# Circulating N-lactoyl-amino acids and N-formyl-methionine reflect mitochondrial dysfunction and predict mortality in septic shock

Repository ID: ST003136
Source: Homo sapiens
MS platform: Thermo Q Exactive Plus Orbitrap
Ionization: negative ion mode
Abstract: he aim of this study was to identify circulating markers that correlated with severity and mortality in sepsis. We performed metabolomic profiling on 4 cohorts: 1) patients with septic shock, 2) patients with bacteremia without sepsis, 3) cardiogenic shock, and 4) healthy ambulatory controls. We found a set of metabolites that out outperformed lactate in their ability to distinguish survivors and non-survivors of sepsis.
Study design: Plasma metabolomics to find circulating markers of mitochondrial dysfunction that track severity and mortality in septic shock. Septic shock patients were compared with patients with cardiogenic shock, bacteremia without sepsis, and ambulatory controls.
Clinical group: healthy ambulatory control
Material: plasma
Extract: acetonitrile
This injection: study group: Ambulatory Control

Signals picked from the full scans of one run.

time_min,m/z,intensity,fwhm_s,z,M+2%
2.67,265.057,8.1e4,14,-,-
2.67,221.035,6.7e4,12,-,-
2.67,208.935,6.7e4,15,-,-
2.67,117.069,6.6e4,5,-,-
2.67,148.983,6.5e4,5,-,-
2.67,117.038,6.1e4,21,-,-
2.67,198.065,5.7e4,10,-,-
2.67,117.048,5.2e4,10,-,-
2.67,385.114,5.2e4,15,-,-
2.67,183.061,3.9e4,19,-,-
2.67,123.009,3.8e4,15,-,-
2.69,219.037,2.7e5,11,-,-
2.69,117.098,1.9e5,5,-,-
2.69,210.044,1.7e5,11,-,-
2.69,161.082,9.5e4,17,-,-
2.69,123.045,9.3e4,20,-,-
2.69,99.045,8.6e4,30,-,-
2.69,221.999,8.5e4,14,-,-
2.69,164.002,8.4e4,21,-,-
2.69,447.051,7.5e4,22,-,-
2.69,117.073,6.5e4,6,-,-
2.69,98.967,6.5e4,14,-,-
2.69,105.019,6.1e4,16,-,-
2.69,122.025,6.1e4,24,-,-
2.69,268.067,5.7e4,7,-,-
2.69,470.289,5.2e4,19,-,-
2.69,194.004,5.2e4,12,-,-
2.69,165.019,3.8e4,41,-,-
2.71,143.108,5.8e5,9,1,-
2.71,117.051,3.7e5,10,-,-
2.71,172.022,1.5e5,20,-,-
2.71,570.341,1.2e5,27,-,-
2.71,218.989,8.8e4,14,-,-
2.71,237.062,4.9e4,22,-,-
2.73,200.017,4.9e5,14,1,-
2.73,84.009,1.9e5,62,-,-
2.73,96.970,1.9e5,11,-,-
2.73,167.035,1.4e5,35,-,-
2.73,86.970,1.2e5,15,-,-
2.73,142.051,1.1e5,25,-,-
2.73,137.024,9.6e4,24,-,-
2.73,144.967,7.6e4,15,-,-
2.73,117.064,5.6e4,12,-,-
2.73,250.109,5.0e4,12,-,-
2.73,87.020,4.9e4,21,-,-
2.73,215.991,4.8e4,12,-,-
2.75,99.009,4.5e5,25,-,-
2.75,197.007,4.4e5,15,-,-
2.75,127.001,2.0e5,16,-,-
2.75,122.037,1.8e5,21,-,-
2.75,203.027,1.3e5,14,-,-
2.75,260.064,8.8e4,6,-,-
2.75,130.011,8.5e4,16,-,-
2.75,228.028,8.1e4,11,-,-
2.75,209.068,6.0e4,14,-,-
2.75,140.047,5.9e4,11,-,-
2.75,303.089,5.4e4,10,-,-
2.75,151.997,4.7e4,12,-,-
2.75,147.978,4.3e4,10,-,-
2.75,165.078,4.2e4,12,-,-
2.75,194.906,3.9e4,15,-,-
2.77,293.055,7.3e5,7,1,31
2.77,257.078,3.9e5,9,1,-
2.77,117.014,3.0e5,24,-,-
2.77,169.012,2.6e5,21,-,-
2.77,166.027,2.1e5,21,-,-
2.77,161.046,1.9e5,63,-,-
2.77,269.151,1.7e5,19,1,-
2.77,117.061,1.5e5,24,-,-
2.77,243.105,1.4e5,14,-,-
2.77,125.036,1.3e5,10,-,-
2.77,167.066,1.2e5,21,-,-
2.77,116.973,7.7e4,10,-,-
2.77,511.302,4.5e4,9,-,-
2.77,210.089,4.3e4,7,-,-
2.77,183.016,4.0e4,7,-,-
2.77,345.094,3.9e4,10,-,-
2.77,94.925,3.8e4,9,-,-
2.79,155.071,3.0e5,24,-,-
2.79,320.074,2.5e5,6,-,-
2.79,221.067,1.7e5,15,-,-
2.79,227.087,1.5e5,15,-,-
2.79,203.043,1.1e5,9,-,-
2.79,377.132,8.7e4,20,-,-
2.79,197.022,8.2e4,9,-,-
2.79,146.966,7.4e4,6,-,-
2.79,295.103,4.9e4,21,-,-
2.79,349.243,4.9e4,22,-,-
2.79,74.962,4.2e4,7,-,-
2.79,119.947,4.0e4,6,-,-
2.79,199.019,3.9e4,6,-,-
2.79,199.038,3.7e4,7,-,-
2.79,317.099,3.6e4,7,-,-
2.81,436.136,9.6e4,4,-,-
2.83,227.054,1.9e5,15,-,-
2.83,200.033,1.9e5,6,-,-
2.83,199.059,1.8e5,19,-,-
2.83,263.029,8.7e4,6,-,-
2.83,74.025,8.1e4,24,-,-
2.83,261.074,6.8e4,6,-,-
2.83,184.987,4.7e4,11,-,-
2.83,356.099,3.9e4,6,-,-
2.85,71.050,2.9e5,31,-,-
2.85,230.064,1.1e5,17,-,-
2.85,354.142,7.4e4,5,-,-
2.85,291.059,5.9e4,7,-,-
2.85,235.119,5.3e4,11,-,-
2.85,220.065,4.9e4,9,-,-
2.85,104.026,4.6e4,28,-,-
2.87,133.051,7.2e5,25,1,-
2.87,128.035,5.0e5,17,-,-
2.87,288.049,1.1e5,7,-,-
2.89,151.019,6.9e5,12,-,-
2.89,73.030,5.5e5,21,1,-
2.89,151.017,3.1e5,16,-,-
2.89,108.020,1.6e5,6,-,-
2.89,178.043,1.2e5,17,-,-
2.89,332.090,6.0e4,15,-,-
2.89,277.976,4.1e4,24,-,-
2.92,125.024,4.0e5,25,1,13
2.92,117.052,3.7e5,12,-,-
2.92,239.042,1.9e5,11,-,-
2.92,291.071,1.1e5,12,-,-
2.92,374.048,4.5e4,15,-,-
2.94,150.964,6.9e5,6,-,-
2.94,261.024,6.2e5,12,1,-
2.94,352.066,6.2e5,14,1,-
2.94,151.086,4.8e5,7,-,-
2.94,269.089,4.1e5,10,1,-
2.94,236.004,2.4e5,16,-,-
2.94,151.015,1.8e5,14,-,-
2.94,391.126,1.8e5,15,-,-
2.94,242.053,1.0e5,11,-,-
2.94,302.884,6.6e4,12,-,-
2.94,117.041,6.0e4,24,-,-
2.94,123.056,4.6e4,86,-,-
2.94,416.022,4.2e4,26,-,-
2.94,339.052,3.9e4,11,-,-
2.94,130.041,3.7e4,21,-,-
2.96,264.034,3.4e5,12,1,-
2.96,112.986,2.1e5,61,-,-
2.96,217.089,1.4e5,11,-,-
2.96,368.040,8.1e4,14,-,-
2.96,276.998,6.4e4,10,-,-
2.96,401.070,5.2e4,14,-,-
2.96,216.093,5.1e4,7,-,-
2.96,75.767,5.0e4,11,-,-
2.96,81.035,4.6e4,21,-,-
2.96,232.950,4.4e4,15,-,-
2.96,280.069,4.3e4,17,-,-
2.96,224.959,4.0e4,15,-,-
2.96,374.033,3.9e4,7,-,-
2.96,86.008,3.7e4,21,-,-
2.96,114.936,3.6e4,12,-,-
2.98,304.056,3.8e5,14,-,-
2.98,341.015,2.2e5,12,-,-
2.98,117.098,1.7e5,7,-,-
2.98,441.089,1.3e5,10,-,-
2.98,419.107,1.2e5,10,-,-
2.98,469.092,1.0e5,16,1,40
2.98,285.085,4.4e4,11,-,-
2.98,295.808,3.9e4,84,-,-
3.00,259.051,6.1e5,15,1,9
3.00,98.025,5.9e5,5,-,-
3.00,108.020,2.3e5,10,-,-
3.00,210.982,2.1e5,17,-,-
3.00,236.043,1.5e5,15,-,-
3.00,154.000,1.1e5,10,-,-
3.00,149.082,7.9e4,12,-,-
3.00,410.025,7.3e4,14,-,-
3.00,622.322,7.3e4,11,-,-
3.00,438.050,4.7e4,7,-,-
3.00,158.082,4.4e4,13,-,-
3.00,392.130,4.3e4,15,-,-
3.00,341.110,4.2e4,7,-,-
3.00,118.005,4.1e4,25,-,-
3.00,241.217,4.0e4,16,-,-
3.00,326.037,3.7e4,6,-,-
3.02,284.089,4.2e5,12,1,-
3.02,333.084,4.1e5,15,1,-
3.02,250.951,3.1e5,14,-,-
3.02,216.034,2.9e5,16,-,-
3.02,411.084,2.6e5,11,1,-
3.02,233.029,2.4e5,12,-,-
3.02,600.340,1.8e5,11,1,-
3.02,343.053,1.2e5,13,-,-
3.02,368.067,1.2e5,7,-,-
3.02,526.082,8.2e4,10,-,-
3.02,383.001,8.1e4,11,-,-
3.02,303.233,8.1e4,15,-,-
3.02,413.108,8.0e4,14,-,-
3.02,122.025,6.1e4,7,-,-
3.02,247.014,5.7e4,12,-,-
3.02,150.018,5.6e4,12,-,-
3.02,499.057,5.4e4,7,-,-
3.04,173.008,6.5e5,16,1,-
3.04,355.066,1.1e5,7,-,-
3.04,151.052,9.9e4,11,-,-
3.04,347.024,9.7e4,11,-,-
3.04,407.045,7.4e4,10,-,-
